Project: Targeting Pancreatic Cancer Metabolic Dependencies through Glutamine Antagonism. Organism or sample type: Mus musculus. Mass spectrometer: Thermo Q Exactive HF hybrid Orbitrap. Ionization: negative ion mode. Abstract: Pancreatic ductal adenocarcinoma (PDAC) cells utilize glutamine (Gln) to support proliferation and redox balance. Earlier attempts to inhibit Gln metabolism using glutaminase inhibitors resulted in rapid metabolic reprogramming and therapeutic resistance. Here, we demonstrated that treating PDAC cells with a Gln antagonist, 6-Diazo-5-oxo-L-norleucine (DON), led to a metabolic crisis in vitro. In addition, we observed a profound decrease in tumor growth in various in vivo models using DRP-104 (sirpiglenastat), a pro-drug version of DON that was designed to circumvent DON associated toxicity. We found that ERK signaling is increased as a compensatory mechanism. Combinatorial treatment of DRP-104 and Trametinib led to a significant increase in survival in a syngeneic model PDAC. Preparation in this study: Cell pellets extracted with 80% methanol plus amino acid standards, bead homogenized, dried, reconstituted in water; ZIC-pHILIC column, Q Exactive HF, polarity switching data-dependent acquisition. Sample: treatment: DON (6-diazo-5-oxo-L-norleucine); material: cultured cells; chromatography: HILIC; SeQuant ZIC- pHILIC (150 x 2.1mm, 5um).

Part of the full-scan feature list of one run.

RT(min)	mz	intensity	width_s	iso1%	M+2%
0.08	76.9869	1.6e5	4	-	-
0.08	100.9980	1.2e5	4	-	-
0.08	68.0130	9.0e4	6	-	-
0.08	107.0349	8.4e4	4	-	-
0.13	91.0052	2.0e5	6	-	-
0.13	156.0399	1.9e5	4	-	-
0.13	99.0187	1.9e5	8	-	-
0.13	110.0347	1.8e5	5	16	-
0.13	136.0397	1.7e5	4	-	-
0.13	307.2635	1.6e5	5	-	-
0.13	102.0182	1.5e5	5	-	-
0.13	110.0235	1.5e5	7	-	-
0.13	136.0389	1.3e5	8	-	-
0.13	112.0392	1.3e5	7	-	-
0.13	151.0394	1.3e5	7	-	-
0.13	113.0345	1.3e5	7	-	-
0.13	108.0443	1.3e5	4	-	-
0.13	330.9986	1.3e5	4	-	-
0.13	131.0336	1.3e5	7	-	-
0.13	137.0341	1.2e5	5	-	-
0.13	153.0665	1.2e5	5	-	-
0.13	83.0127	1.2e5	4	-	-
0.13	114.0185	1.1e5	7	-	-
0.13	151.0510	1.1e5	8	-	-
0.13	137.0352	1.1e5	14	-	-
0.13	295.2267	1.1e5	4	-	-
0.13	97.0281	1.0e5	5	-	-
0.13	121.9792	1.0e5	11	-	-
0.13	78.0778	1.0e5	12	-	-
0.13	127.0387	1.0e5	5	-	-
0.13	164.0715	1.0e5	7	-	-
0.13	271.2270	9.9e4	5	-	-
0.13	213.1847	9.3e4	7	-	-
0.13	113.0230	9.2e4	14	-	-
0.13	139.0508	9.1e4	10	-	-
0.13	150.0556	9.1e4	6	-	-
0.13	158.1253	8.9e4	11	-	-
0.13	199.1328	8.3e4	7	-	-
0.13	99.0438	8.2e4	5	-	-
0.13	225.1848	7.9e4	7	-	-
0.13	163.0611	7.5e4	15	-	-
0.13	113.0235	7.5e4	15	-	-
0.13	78.0763	7.4e4	6	-	-
0.13	192.1016	7.4e4	8	-	-
0.13	295.2634	7.1e4	7	-	-
0.13	152.0715	7.0e4	5	-	-
0.13	152.0340	7.0e4	5	-	-
0.13	98.9654	7.0e4	6	-	-
0.13	128.0515	6.9e4	7	-	-
0.13	185.1533	6.9e4	10	-	-
0.13	122.0317	6.9e4	7	-	-
0.13	113.0598	6.8e4	5	-	-
0.13	97.0393	6.7e4	10	-	-
0.13	153.0301	6.7e4	11	-	-
0.13	159.1025	6.6e4	12	-	-
0.13	141.0655	6.5e4	8	-	-
0.13	140.0700	6.4e4	7	-	-
0.13	337.3096	6.4e4	7	-	-
0.13	155.0823	6.4e4	8	-	-
0.13	120.0683	6.3e4	11	-	-
0.13	121.9992	6.3e4	12	-	-
0.13	121.9807	6.2e4	11	-	-
0.13	213.1486	6.2e4	9	-	-
0.13	100.0395	6.2e4	17	-	-
0.13	185.1545	6.1e4	11	-	-
0.13	164.0701	6.1e4	10	-	-
0.13	100.0027	5.9e4	11	-	-
0.13	209.1170	5.9e4	11	-	-
0.13	173.1170	5.9e4	5	-	-
0.13	78.0557	5.9e4	6	-	-
0.13	145.0855	5.9e4	11	-	-
0.13	100.0389	5.8e4	7	-	-
0.13	251.2002	5.8e4	9	-	-
0.13	140.0710	5.7e4	9	-	-
0.13	185.0819	5.6e4	10	-	-
0.13	127.0755	5.6e4	11	-	-
0.13	155.0811	5.5e4	10	-	-
0.13	140.0338	5.5e4	5	-	-
0.13	299.2583	5.4e4	7	-	-
0.13	138.0549	5.3e4	5	-	-
0.13	141.0912	5.3e4	7	-	-
0.13	152.0458	5.2e4	10	-	-
0.13	165.0659	5.1e4	12	-	-
0.13	126.0187	5.1e4	6	-	-
0.13	144.0649	5.1e4	7	-	-
0.13	138.0301	4.9e4	5	-	-
0.13	147.0183	4.8e4	7	-	-
0.13	158.0806	4.8e4	10	-	-
0.13	121.9896	4.6e4	11	-	-
0.13	138.0181	4.6e4	10	-	-
0.13	187.1331	4.6e4	5	-	-
0.13	135.0296	4.5e4	14	-	-
0.13	78.0715	4.5e4	8	-	-
0.13	167.0451	4.5e4	12	-	-
0.13	173.0449	4.3e4	12	-	-
0.13	78.0672	4.2e4	12	-	-
0.13	72.0080	4.2e4	12	-	-
0.13	211.1332	4.2e4	10	-	-
0.13	180.0654	4.1e4	12	-	-
0.13	155.1068	4.1e4	10	-	-
0.13	187.0964	4.1e4	7	-	-
0.13	129.0178	4.1e4	7	-	-
0.13	153.0652	4.0e4	14	-	-
0.13	197.1177	4.0e4	8	-	-
0.13	169.0854	4.0e4	11	-	-
0.13	242.1755	3.9e4	7	-	-
0.13	159.0659	3.9e4	18	-	-
0.13	148.0404	3.9e4	12	-	-
0.13	155.0447	3.9e4	5	-	-
0.13	141.0541	3.8e4	7	-	-
0.13	153.0542	3.8e4	7	-	-
0.13	239.2005	3.8e4	10	-	-
0.13	167.0705	3.7e4	9	-	-
0.13	78.0827	3.7e4	8	-	-
0.13	168.0656	3.6e4	9	-	-
0.13	135.0307	3.6e4	11	-	-
0.13	152.0700	3.6e4	11	-	-
0.13	144.0450	3.5e4	11	-	-
0.13	156.0664	3.4e4	12	-	-
0.13	119.0240	3.4e4	19	-	-
0.13	181.0864	3.3e4	5	-	-
0.13	175.0610	3.3e4	14	-	-
0.13	139.0134	3.3e4	10	-	-
0.13	178.0504	3.1e4	12	-	-
0.13	78.0538	3.1e4	9	-	-
0.15	142.0250	1.9e5	14	-	-
0.15	172.9568	1.9e5	6	-	-
0.15	121.9828	1.8e5	6	-	-
0.15	135.9694	1.3e5	4	-	-
0.15	126.0295	1.3e5	8	-	-
0.15	122.0050	1.2e5	6	-	-
0.15	150.0004	1.2e5	11	-	-
0.15	146.0232	1.0e5	9	-	-
0.15	116.8982	9.4e4	5	-	-
0.15	239.0588	9.4e4	8	-	-
0.15	78.0576	9.3e4	6	-	-
0.15	96.0077	9.1e4	9	-	-
0.15	78.0696	9.1e4	7	-	-
0.15	121.9612	9.1e4	9	-	-
0.15	99.0073	8.8e4	6	-	-
0.15	235.1693	8.8e4	15	-	-
0.15	150.0014	8.8e4	14	-	-
0.15	116.8991	8.8e4	7	-	-
0.15	123.0550	8.7e4	12	-	-
0.15	95.9788	8.5e4	8	-	-
0.15	142.0504	8.5e4	6	-	-
0.15	312.0103	7.5e4	9	-	-
0.15	122.9662	7.2e4	8	-	-
0.15	78.0810	6.4e4	18	-	-
0.15	159.1012	6.1e4	6	-	-
0.15	80.0107	6.0e4	4	-	-
0.15	166.0144	6.0e4	6	-	-
0.15	205.1589	5.7e4	11	-	-
0.15	191.1065	5.6e4	11	-	-
0.15	78.0451	5.5e4	4	-	-
0.15	151.0386	5.4e4	12	-	-
0.15	277.1432	5.2e4	8	-	-
0.15	123.0074	5.2e4	6	-	-
0.15	139.0497	5.1e4	8	-	-
0.15	124.0503	5.0e4	14	-	-
0.15	183.1015	5.0e4	6	-	-
0.15	150.0545	5.0e4	7	-	-
0.15	130.0494	4.9e4	6	-	-
0.15	151.0495	4.6e4	7	-	-
0.15	109.0284	4.2e4	6	-	-
0.15	164.0338	4.0e4	8	-	-
0.15	249.1488	4.0e4	9	-	-
0.15	144.0437	3.8e4	6	-	-
0.15	78.0819	3.8e4	8	-	-
0.15	169.0866	3.6e4	10	-	-
0.15	170.0813	3.5e4	10	-	-
0.15	311.2943	3.5e4	7	-	-
0.15	153.0289	3.5e4	8	-	-
0.15	156.0650	3.4e4	6	-	-
0.15	78.0705	3.1e4	12	-	-
0.15	168.1020	3.1e4	10	-	-
0.15	156.0411	3.0e4	14	-	-
0.15	248.9719	3.0e4	9	-	-
0.15	183.1381	3.0e4	12	-	-
0.15	169.1218	2.8e4	9	-	-
0.15	78.0746	2.8e4	12	-	-
0.15	144.1106	2.8e4	12	-	-
0.15	154.0506	2.8e4	11	-	-
0.15	155.0699	2.7e4	12	-	-
0.17	215.0089	1.7e5	12	-	-
0.17	78.0803	7.1e4	9	-	-
0.17	78.0690	5.9e4	9	-	-
0.17	223.0274	4.7e4	11	-	-
0.17	142.0494	4.4e4	14	-	-
0.17	111.0078	4.4e4	8	-	-
0.17	157.1575	4.0e4	14	-	-
0.17	126.0546	3.5e4	9	-	-
0.17	247.1692	3.1e4	11	-	-
0.20	91.0364	1.4e5	9	-	-
0.20	121.0393	5.9e4	12	-	-
0.20	121.9838	5.4e4	19	-	-
0.20	89.0415	4.9e4	18	-	-
0.20	170.0192	4.5e4	8	-	-
0.20	122.0066	4.2e4	9	-	-
0.20	78.0585	3.9e4	15	-	-
0.20	219.2334	2.9e4	12	-	-
0.20	163.1124	2.9e4	22	-	-
0.24	161.0450	7.0e4	9	-	-
0.24	89.0083	5.1e4	9	-	-
0.24	118.0397	4.1e4	6	-	-
0.24	113.0346	3.1e4	14	-	-
0.24	162.0670	3.0e4	9	-	-
0.26	145.0505	1.4e5	8	-	-
0.26	82.0287	8.6e4	8	-	-
0.26	148.0508	6.6e4	6	-	-
0.26	120.0556	6.6e4	9	-	-
0.26	81.0447	5.6e4	10	-	-
0.26	105.0446	5.3e4	6	-	-
0.26	134.0352	5.1e4	12	-	-
0.26	150.0667	4.3e4	6	-	-
0.26	130.0402	4.0e4	6	-	-
0.26	131.0347	3.9e4	11	-	-
0.26	121.9620	3.8e4	12	-	-
0.26	220.1459	3.2e4	30	-	-
0.29	121.0507	1.1e5	6	-	-
0.29	136.0506	5.6e4	8	-	-
0.29	122.0347	5.2e4	4	-	-
0.29	186.0772	4.0e4	9	-	-
0.29	150.0658	3.9e4	10	-	-
0.29	130.0394	3.5e4	10	-	-
0.29	110.0238	3.2e4	8	-	-
0.31	91.0051	9.9e4	7	-	-
0.31	166.0144	6.5e4	8	-	-
0.31	255.1597	6.0e4	14	-	-
0.31	91.0386	5.7e4	8	-	-
0.31	127.9826	5.4e4	8	-	-
0.31	168.0490	5.1e4	26	-	-
0.31	94.9629	4.7e4	16	-	-
0.44	145.0505	5.6e4	9	-	-
0.46	166.0915	5.9e4	7	-	-
0.46	162.9590	2.7e4	62	-	-
0.49	94.9959	3.9e4	15	-	-
0.49	255.3056	3.2e4	11	-	-
0.49	93.0176	3.2e4	29	-	-
0.49	115.0391	2.7e4	15	-	-
0.60	139.0060	9.5e4	17	-	-
0.60	166.0912	5.0e4	7	-	-
0.60	107.0433	3.3e4	9	-	-
0.64	168.0493	7.4e4	35	-	-
0.64	154.9464	5.7e4	31	-	-
0.69	139.0059	8.8e4	7	-	-
0.69	166.0152	6.6e4	11	-	-
0.69	127.9832	5.3e4	15	-	-
0.73	121.0507	1.8e5	13	-	-
0.73	120.0554	7.0e4	11	-	-
0.73	148.0504	6.3e4	15	-	-
0.73	128.0348	4.6e4	20	-	-
0.75	91.0288	1.9e5	15	-	-
0.75	163.0616	8.8e4	15	-	-
0.75	157.0505	7.4e4	13	-	-
0.75	118.0399	7.0e4	13	-	-
0.75	171.0663	6.7e4	13	-	-
0.75	130.0398	6.1e4	15	-	-
0.75	105.0445	5.7e4	15	-	-
0.75	186.0775	5.2e4	13	-	-
0.75	159.0663	5.1e4	15	-	-
0.75	166.0138	5.0e4	7	-	-
0.75	136.0503	4.7e4	5	-	-
0.75	127.9822	3.9e4	8	-	-
0.75	121.9836	3.7e4	15	-	-
0.75	134.0353	3.2e4	13	-	-
0.75	150.0666	3.1e4	8	-	-
0.75	175.0612	3.0e4	23	-	-
0.75	94.9623	2.8e4	8	-	-
0.75	78.0812	2.8e4	11	-	-
0.75	189.0771	2.7e4	12	-	-
0.75	177.0770	2.7e4	16	-	-
0.78	81.0446	6.0e4	15	-	-
0.80	120.0556	8.8e4	13	-	-
0.80	110.0347	8.7e4	15	-	-
0.80	133.0507	7.9e4	13	-	-
0.80	106.0593	6.6e4	8	-	-
0.80	148.0509	4.7e4	16	-	-
0.80	150.0661	3.8e4	17	-	-
0.80	82.0287	3.5e4	16	-	-
0.80	123.0550	2.9e4	11	-	-
0.82	131.0350	9.3e4	24	-	-
0.82	213.0885	2.7e4	16	-	-
0.84	139.0058	9.0e4	9	-	-
0.89	92.0242	1.8e5	16	-	-
0.89	82.0399	9.7e4	15	-	-
0.89	136.0506	7.6e4	13	-	-
0.89	133.0509	7.6e4	12	-	-
0.89	106.0204	7.4e4	11	-	-
0.89	95.0237	6.1e4	15	-	-
0.89	149.0460	6.1e4	8	-	-
0.89	122.0346	4.7e4	5	-	-
0.89	124.0502	4.6e4	5	-	-
0.89	134.0346	4.0e4	24	-	-
0.89	147.0665	3.9e4	16	-	-
0.89	90.0085	3.6e4	24	-	-
0.89	121.9822	3.0e4	12	-	-
0.89	68.0130	2.9e4	11	-	-
0.95	128.0358	3.7e4	8	-	-
0.98	94.9965	3.9e4	28	-	-
1.07	91.0363	3.2e4	11	-	-
1.09	93.0176	2.7e4	13	-	-
1.13	166.0914	7.0e4	11	-	-
1.18	180.0326	3.4e4	61	-	-
1.20	134.8640	3.9e4	41	-	-
1.22	179.0553	3.8e4	53	-	-
1.25	91.0367	4.1e4	12	-	-
1.25	94.9961	4.0e4	8	-	-
1.25	93.0176	3.4e4	22	-	-
1.27	129.0122	4.0e4	76	-	-
1.29	106.0398	1.5e5	5	-	-
1.29	121.9816	2.7e4	14	-	-
1.31	127.9825	6.0e4	26	-	-
1.33	166.0142	7.0e4	19	-	-
1.33	166.0933	4.3e4	8	-	-
1.33	94.9625	4.3e4	17	-	-
1.33	128.0360	3.2e4	8	-	-
1.38	170.0198	1.7e5	105	-	-
1.38	205.8316	9.5e4	68	-	-
1.40	89.0415	3.8e4	40	-	-
1.47	196.8661	1.9e5	69	-	-
1.47	169.0974	1.5e5	116	-	-
1.50	128.0348	5.6e4	73	-	-
1.52	166.0917	7.6e4	30	-	-
1.52	94.9960	4.2e4	18	-	-
1.52	91.0364	4.1e4	18	-	-
1.55	166.0159	3.5e4	9	-	-
1.57	121.9818	2.8e4	22	-	-
1.59	225.9078	3.9e4	65	-	-
1.59	355.0968	3.1e4	112	15	-
1.64	329.2873	3.9e4	141	28	-
1.66	168.0493	9.7e4	53	-	-
1.66	93.0176	3.6e4	15	-	-
1.68	134.8642	2.8e4	20	-	-
1.75	203.8336	8.9e4	68	-	-
1.77	107.9329	2.1e5	81	-	-
1.80	214.8319	7.5e4	66	-	-
1.82	215.8369	6.3e4	80	-	-
1.82	93.0176	3.2e4	9	-	-
1.86	166.0155	6.7e4	26	-	-
1.86	127.9827	6.2e4	25	-	-
1.93	167.0568	1.3e5	104	-	-
1.93	154.9464	1.0e5	72	-	-
1.93	377.1410	4.1e4	112	-	-
1.95	212.8339	6.4e4	69	-	-
1.97	206.0460	8.9e4	111	5	-
1.97	106.0398	8.0e4	9	-	-
2.02	207.8293	2.9e4	66	-	-
2.02	217.8350	2.7e4	80	-	-
2.04	168.0493	1.0e5	28	-	-
2.06	128.0356	5.7e4	11	-	-
2.06	127.9834	5.2e4	12	-	-
2.06	279.0087	2.7e4	77	-	-
2.13	139.0059	2.0e5	73	-	-
2.15	132.8667	1.5e5	7	-	-
2.15	134.8640	7.2e4	7	-	-
2.15	120.9952	5.3e4	64	-	-
2.20	127.8961	4.6e4	13	-	-
2.20	567.3541	2.8e4	8	-	-
2.23	463.2640	1.9e5	11	40	-
2.23	465.4879	4.2e4	14	-	-
2.23	759.5175	3.8e4	17	-	-
2.26	771.5156	1.9e5	17	48	-
2.26	835.5311	1.6e5	38	43	-
2.26	499.3778	1.6e5	17	43	-
2.26	449.2478	1.2e5	13	48	-
2.26	799.5469	1.2e5	17	50	-
2.26	379.7525	1.1e5	21	-	-
2.26	869.5506	1.0e5	21	58	-
2.26	797.5305	7.4e4	17	54	-
2.26	462.2563	6.4e4	11	-	-
2.26	791.4849	4.9e4	15	48	-
2.26	814.5575	4.4e4	48	-	-
2.26	769.5011	4.0e4	9	-	-
2.26	865.4987	3.0e4	9	-	-
2.26	855.5009	2.9e4	7	-	-
2.29	719.4847	1.1e5	15	45	-
2.29	801.5617	9.7e4	23	62	-
2.29	473.2816	9.2e4	16	36	-
2.29	479.2823	8.5e4	16	38	-
2.29	758.4953	6.7e4	26	36	-
2.29	795.5166	5.5e4	13	52	-
2.29	93.0176	5.1e4	68	-	-
2.29	112.9846	4.4e4	16	-	-
2.29	717.4696	3.9e4	15	-	-
2.32	121.9820	1.2e5	27	-	-
2.32	78.0578	8.9e4	12	-	-
2.32	873.5460	6.6e4	38	53	-
2.32	793.5011	6.0e4	15	-	-
2.32	743.4843	5.6e4	13	-	-
2.32	909.5468	5.5e4	19	64	-
2.32	721.5000	4.5e4	23	-	-
2.32	881.5157	3.6e4	14	-	-
2.32	961.3280	3.1e4	12	-	-
2.32	479.3736	3.0e4	10	-	-
2.36	121.9835	1.9e5	12	-	-
2.36	833.5155	1.8e5	19	50	-
2.36	863.5576	1.4e5	41	-	-
2.36	240.0583	1.4e5	12	-	-
2.36	149.0083	1.3e5	20	-	-
